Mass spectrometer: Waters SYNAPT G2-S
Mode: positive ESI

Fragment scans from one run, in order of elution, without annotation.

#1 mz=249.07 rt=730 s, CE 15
large (15-100%): 54.89,85.50,88.26,90.99,106.08,133.88,146.60,157.14,171.15,175.19,182.10,196.80,225.80,238.50

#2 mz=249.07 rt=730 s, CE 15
large (15-100%): 96.75,112.10,131.22,135.37,154.72,159.97,208.15,208.60,249.06

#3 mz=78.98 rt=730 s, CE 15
large (15-100%): 51.34,51.55,58.40,59.66,61.24,64.54,66.54,66.61,71.25,76.81

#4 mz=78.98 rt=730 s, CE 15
large (15-100%): 56.55,59.44

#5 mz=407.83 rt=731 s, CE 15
large (15-100%): 85.44,87.09,113.10,137.71,145.38,177.02,196.90,202.08,238.11,268.98,298.03,306.20,368.79,390.18

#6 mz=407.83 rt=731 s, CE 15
large (15-100%): 113.11,186.18,191.62,202.09,218.58,240.99,256.92,278.20,306.20,307.16,328.47,336.26,339.24,354.92

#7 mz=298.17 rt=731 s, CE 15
large (15-100%): 87.09,99.35,100.41,113.10,114.11,125.10,150.39,197.17,202.08,238.10,239.10,240.23,255.84,268.96

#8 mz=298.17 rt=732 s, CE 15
large (15-100%): 78.98,112.10,113.10,122.95,133.03,138.95,145.18,199.18,202.08,238.10,242.23,264.35,277.09,281.14

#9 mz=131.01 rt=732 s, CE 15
large (15-100%): 56.95,57.92,59.73,65.61,67.76,72.49,76.80,81.12,82.35,107.74,112.91,122.62,129.35,130.66

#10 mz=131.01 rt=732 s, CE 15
large (15-100%): 59.21,62.99,78.98,102.24,113.01,113.07

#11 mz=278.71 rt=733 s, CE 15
large (15-100%): 70.38,94.42,113.11,135.01,172.17,174.05,191.82,199.86,205.04,238.10,242.77,243.02,261.12,262.48

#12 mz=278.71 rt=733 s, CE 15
large (15-100%): 80.98,86.06,87.09,113.11,119.01,138.95,143.11,152.12,161.45,164.94,190.98,193.15,202.08,240.16

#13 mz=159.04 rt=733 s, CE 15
large (15-100%): 56.48,58.94,83.05,90.13,101.00,107.03,111.03,115.02,117.00,129.00,130.04,141.03,147.43,159.04

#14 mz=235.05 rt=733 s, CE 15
large (15-100%): 55.35,88.09,123.36,138.95,143.11,147.16,156.96,161.12,166.94,194.97,201.10,202.00,235.05
small (0-15%): 140.95

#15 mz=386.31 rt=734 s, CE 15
large (15-100%): 113.11,134.02,151.11,152.12,154.79,173.17,234.66,293.22,302.29,321.16,322.71,367.76,368.79,386.31

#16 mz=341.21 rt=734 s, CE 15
large (15-100%): 87.09,97.08,112.09,113.11,114.11,130.13,173.17,202.08,238.10,238.11,280.12,281.14,307.16,341.21

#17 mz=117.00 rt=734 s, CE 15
large (15-100%): 117.00

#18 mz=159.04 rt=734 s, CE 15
large (15-100%): 80.05,86.01,87.01,87.03,97.01,103.02,105.00,113.00,115.11,117.00,123.70,129.03,141.03,159.04

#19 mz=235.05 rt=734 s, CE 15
large (15-100%): 78.98,138.95,138.95,156.96,182.16,202.08,214.09,235.05
small (0-15%): 62.99,140.95,140.97,159.06,195.04,202.09

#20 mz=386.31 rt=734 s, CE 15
large (15-100%): 87.09,111.09,113.11,139.12,183.17,201.14,216.21,240.10,276.15,283.20,302.29,342.12,365.28,369.62

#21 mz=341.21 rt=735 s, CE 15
large (15-100%): 78.98,84.07,100.32,110.08,113.10,156.15,176.66,202.08,238.10,259.25,281.14,282.15,314.18,341.20

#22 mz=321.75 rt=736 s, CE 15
large (15-100%): 71.20,89.92,97.07,113.10,126.85,143.08,143.77,156.27,167.33,259.26,266.14,282.65,307.16,308.16

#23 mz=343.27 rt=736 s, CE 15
large (15-100%): 87.09,130.13,150.10,151.10,158.06,202.08,216.21,238.10,241.09,241.22,268.63,274.21,328.16,343.28

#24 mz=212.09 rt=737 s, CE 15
large (15-100%): 78.99,79.16,113.11,115.02,128.11,131.01,149.09,156.96,158.06,176.07,178.06,189.98

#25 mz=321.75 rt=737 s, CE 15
large (15-100%): 78.99,97.07,110.07,112.10,113.10,130.18,183.12,187.09,187.10,281.14,287.14,294.19,295.16,307.16

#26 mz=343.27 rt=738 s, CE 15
large (15-100%): 85.07,87.09,111.09,112.10,113.11,130.13,130.42,164.12,169.65,187.62,196.16,216.21,254.67,329.16

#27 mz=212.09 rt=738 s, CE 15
large (15-100%): 78.98,107.01,120.94,130.13,140.11,151.11,156.96,158.06,159.04,174.06,176.07,176.07,182.02,195.09

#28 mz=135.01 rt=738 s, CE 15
large (15-100%): 62.21,62.82,66.79,78.99,80.23,104.78,108.24,114.98,121.57,135.01

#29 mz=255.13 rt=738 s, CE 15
large (15-100%): 100.08,107.20,138.95,158.06,195.04,202.08,202.09,203.09,238.10
small (0-15%): 78.98,85.08,112.09,173.17,176.07

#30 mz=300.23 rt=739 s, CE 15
large (15-100%): 113.11
small (0-15%): 84.08,96.12,128.09,138.95,139.08,147.01,159.05,162.04,182.16,202.08,203.08,239.10,281.14

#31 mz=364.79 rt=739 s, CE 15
large (15-100%): 87.09,113.11,114.10,122.96,138.95,148.04,156.64,202.08,209.00,238.10,265.19,302.26,309.14,342.44

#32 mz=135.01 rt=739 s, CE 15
large (15-100%): 84.80,96.33

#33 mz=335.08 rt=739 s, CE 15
large (15-100%): 104.94,122.95,138.95,140.96,156.96,159.04,162.98,164.96,174.98,178.98,190.98,194.97,201.00,219.00

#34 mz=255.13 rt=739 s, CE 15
large (15-100%): 70.07,78.99,92.07,117.00,134.00,138.95,157.96,160.04,173.17,194.97,202.08,238.10,239.10,255.13

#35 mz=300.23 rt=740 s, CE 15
large (15-100%): 56.05,80.98,99.09,112.09,113.11,129.07,130.13,140.99,156.15,196.20,238.10,270.69,285.27,300.28

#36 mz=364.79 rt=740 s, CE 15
large (15-100%): 87.09,110.08,113.10,120.39,140.13,202.09,203.08,225.20,237.02,238.10,280.11,281.14,342.13,365.18

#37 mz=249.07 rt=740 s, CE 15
large (15-100%): 57.37,62.59,64.18,78.61,92.26,116.54,134.97,153.19,155.08,156.53,196.68,204.84,227.48,243.05

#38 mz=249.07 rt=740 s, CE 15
large (15-100%): 78.98,80.81,92.83,111.46,113.11,129.97,130.88,147.15,179.52,208.32,240.68,249.06,249.07

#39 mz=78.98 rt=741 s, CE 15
large (15-100%): 63.29,68.41,73.49,75.87,79.08
small (0-15%): 79.25

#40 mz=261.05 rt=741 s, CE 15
large (15-100%): 77.97,78.98,79.67,104.95,121.69,138.95,146.99,153.09,170.98,172.97,174.07,200.99,233.17,260.94

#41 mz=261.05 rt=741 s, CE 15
large (15-100%): 97.27,110.99,118.74,138.95,139.94,145.75,146.46,146.95,176.96,180.04,203.00,227.08,247.98,259.25

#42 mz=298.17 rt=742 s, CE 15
large (15-100%): 74.06,78.98,99.09,106.56,113.11,114.94,128.11,145.58,200.40,202.08,238.10,280.05,298.17,298.27

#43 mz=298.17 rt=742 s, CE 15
large (15-100%): 70.06,100.07,112.10,113.11,118.09,119.58,156.15,174.92,176.07,202.08,202.08,238.10,281.14,298.17

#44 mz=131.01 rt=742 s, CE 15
large (15-100%): 54.66,55.87,57.11,65.01,66.90,67.07,71.09,74.00,75.72,89.14,104.26,114.01,122.61,124.04

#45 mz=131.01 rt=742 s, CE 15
large (15-100%): 79.62,100.94,101.38,105.00,113.00,114.01,116.27,131.24

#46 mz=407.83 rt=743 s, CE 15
large (15-100%): 70.07,79.00,83.08,104.53,202.08,260.98,261.68,274.70,283.20,305.14,321.89,373.54,375.06,393.09

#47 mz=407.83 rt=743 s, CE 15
large (15-100%): 113.11,172.07,202.08,209.98,225.69,228.21,250.30,281.14,334.78,356.29,375.19,378.30,383.62,407.83

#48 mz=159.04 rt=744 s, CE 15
large (15-100%): 55.45,57.46,60.28,71.05,71.36,73.15,76.90,87.03,95.86,106.41,117.00,129.03,133.14,137.25

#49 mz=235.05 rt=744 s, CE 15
large (15-100%): 55.54,78.98,97.07,113.11,122.95,122.96,136.97,138.94,139.95,156.96,159.04,194.97,195.38,235.06

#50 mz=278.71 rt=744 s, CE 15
large (15-100%): 78.99,83.06,113.10,138.95,139.12,140.95,143.12,156.96,162.99,174.05,178.11,221.01,238.10,239.10

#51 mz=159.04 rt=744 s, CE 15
large (15-100%): 79.14,86.99,87.03,97.01,103.02,113.00,117.00,117.00,128.02,129.04,131.01,135.01,159.04,159.04

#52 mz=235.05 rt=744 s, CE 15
large (15-100%): 79.05,104.94,120.94,138.95,156.96,166.94,194.97,235.06
small (0-15%): 113.10,118.08,139.95,156.95,174.98,221.13

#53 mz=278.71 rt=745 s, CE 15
large (15-100%): 86.06,98.08,99.09,106.03,106.10,124.68,154.99,191.20,198.91,201.04,202.08,202.90,238.11,253.09

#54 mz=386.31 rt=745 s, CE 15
large (15-100%): 87.09,109.08,117.37,154.18,175.98,199.19,203.09,243.23,272.83,324.18,336.83,340.61,366.51,386.23

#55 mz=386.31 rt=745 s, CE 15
large (15-100%): 78.99,130.98,143.13,200.19,202.09,239.11,252.66,276.93,282.14,286.23,291.13,319.32,357.45,371.20

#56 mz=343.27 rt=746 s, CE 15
large (15-100%): 74.75,76.43,104.54,113.10,130.60,142.64,143.12,144.40,155.74,194.13,211.60,226.15,277.88,286.20

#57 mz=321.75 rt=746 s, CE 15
large (15-100%): 97.08,100.07,113.10,140.11,151.08,161.06,239.10,239.11,248.80,281.14,281.15,288.17,295.24,307.16

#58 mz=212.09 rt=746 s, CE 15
large (15-100%): 81.15,100.07,103.02,126.10,145.71,151.10,176.07,196.58,205.02

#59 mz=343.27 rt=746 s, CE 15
large (15-100%): 78.98,84.08,94.06,113.10,151.11,156.15,197.10,200.18,202.08,218.94,238.10,239.10,240.16,328.15

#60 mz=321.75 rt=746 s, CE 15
large (15-100%): 83.07,85.08,112.07,112.10,113.11,179.11,202.08,202.08,223.19,239.10,278.12,307.15,307.16,308.16

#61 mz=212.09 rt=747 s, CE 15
large (15-100%): 78.98,97.07,103.82,111.09,122.08,126.31,135.01,138.95,139.81,141.07,158.06,159.05,176.07,212.18

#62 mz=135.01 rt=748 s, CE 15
large (15-100%): 59.92,69.90,73.49,82.06,85.94,87.99,92.79,93.16,98.25,100.57,105.00,108.30,120.78,135.01

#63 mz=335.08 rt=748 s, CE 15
large (15-100%): 104.94,117.00,122.96,138.95,152.53,156.96,162.98,174.98,190.98,201.00,219.01,261.05,262.05,321.13

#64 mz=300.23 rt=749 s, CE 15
large (15-100%): 87.09,112.10,113.11,123.09,156.04,206.08,216.99,219.01,220.71,238.10,240.24,277.76,282.15,290.25

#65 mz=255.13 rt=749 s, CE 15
large (15-100%): 78.98,118.96,138.95,139.95,140.12,140.94,158.06,176.07,179.11,202.08,202.09,238.11,239.10,241.14

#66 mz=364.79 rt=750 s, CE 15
large (15-100%): 113.11,144.15,204.91,238.10,259.25,261.12,281.14,292.14,299.07,307.16,322.25,335.76,345.33,357.34

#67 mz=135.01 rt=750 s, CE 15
large (15-100%): 88.99

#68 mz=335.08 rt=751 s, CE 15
large (15-100%): 122.95,138.95,139.95,140.96,156.96,159.04,164.96,190.98,201.00,219.01,261.05,263.05,321.14
small (0-15%): 180.99

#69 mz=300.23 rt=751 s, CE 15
large (15-100%): 113.11,123.95,130.13,138.95,162.44,166.13,173.17,202.08,203.84,229.22,234.66,238.10,284.15,300.16

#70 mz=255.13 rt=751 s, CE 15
large (15-100%): 56.05,78.98,138.95,138.95,156.96,157.96,170.63,176.07,178.63,178.95,202.08,220.09,238.10,243.16

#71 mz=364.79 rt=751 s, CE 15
large (15-100%): 100.08,109.07,112.07,113.11,130.13,163.09,202.08,205.03,216.21,238.10,279.12,281.14,304.73,307.15

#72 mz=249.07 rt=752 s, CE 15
large (15-100%): 57.99,72.13,99.09,102.38,149.07,150.24,168.19,178.05,198.01,202.16,208.26,220.63,227.11,241.24

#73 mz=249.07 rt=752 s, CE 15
large (15-100%): 78.98,139.10,150.03,189.15

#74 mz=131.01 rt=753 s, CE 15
large (15-100%): 66.49,68.43,73.26,77.92,78.37,78.98,91.85,93.56,97.15,101.67,101.90,102.75,111.61,128.43

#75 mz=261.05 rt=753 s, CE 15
large (15-100%): 63.27,71.54,143.08,163.98,176.02,190.98,193.00,200.99,202.14,205.02,205.04,219.01,221.07,226.52

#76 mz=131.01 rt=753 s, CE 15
large (15-100%): 50.19,78.98,111.18

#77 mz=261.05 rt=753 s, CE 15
large (15-100%): 71.98,78.98,79.05,119.96,123.09,146.99,148.97,160.97,162.98,163.97,163.98,189.00,204.14,213.03

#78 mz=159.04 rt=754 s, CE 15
large (15-100%): 74.22,76.87,111.76,114.59,115.02,115.05,116.52,117.87,118.37,122.13,129.04,131.02,141.77,159.04

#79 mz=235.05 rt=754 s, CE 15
large (15-100%): 70.06,78.98,100.08,104.94,122.02,138.95,138.95,154.98,156.96,186.15,196.97,234.71,235.05,235.06

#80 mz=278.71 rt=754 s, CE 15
large (15-100%): 96.08,99.09,100.94,109.08,110.08,113.10,143.11,143.12,155.71,161.12,183.06,218.64,238.10,245.13

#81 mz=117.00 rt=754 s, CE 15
large (15-100%): 93.98

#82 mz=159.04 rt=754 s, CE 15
large (15-100%): 64.99,65.47,85.01,97.01,98.99,113.00,115.02,117.00,119.01,129.03,129.04,131.03,131.04,159.05

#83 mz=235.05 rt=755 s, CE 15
large (15-100%): 68.05,78.98,133.45,138.95,138.95,140.12,140.94,156.96,194.97,201.91,202.08,202.09,219.01,235.05

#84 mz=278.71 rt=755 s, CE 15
large (15-100%): 94.07,98.08,113.11,119.03,138.95,138.96,140.96,142.94,143.12,156.14,203.09,238.10,263.13,265.67

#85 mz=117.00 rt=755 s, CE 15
large (15-100%): 86.99

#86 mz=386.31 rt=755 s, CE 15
large (15-100%): 86.44,99.17,151.74,158.16,173.17,205.64,265.55,281.15,293.97,296.39,302.53,328.32,335.75,357.18

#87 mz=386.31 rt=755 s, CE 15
large (15-100%): 111.09,113.10,135.11,156.65,157.15,177.67,188.62,238.10,253.67,256.94,281.15,283.79,315.89,364.77

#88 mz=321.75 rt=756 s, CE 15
large (15-100%): 79.02,82.40,100.07,104.42,106.10,113.11,146.77,153.06,156.14,179.11,216.10,234.40,280.12,303.21

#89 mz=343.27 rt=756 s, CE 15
large (15-100%): 56.05,110.61,113.11,119.09,130.13,151.11,156.15,165.32,240.22,243.19,276.64,303.30,313.91,328.15

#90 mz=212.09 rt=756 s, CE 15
large (15-100%): 69.04,78.98,80.98,86.06,87.09,87.97,131.04,137.10,147.04,158.06,173.83,186.75,199.11,206.60

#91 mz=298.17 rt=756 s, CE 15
large (15-100%): 78.98,96.08,113.10,114.11,158.06,202.08,238.10,242.10,244.13,255.13,259.25,261.05,276.95,298.17
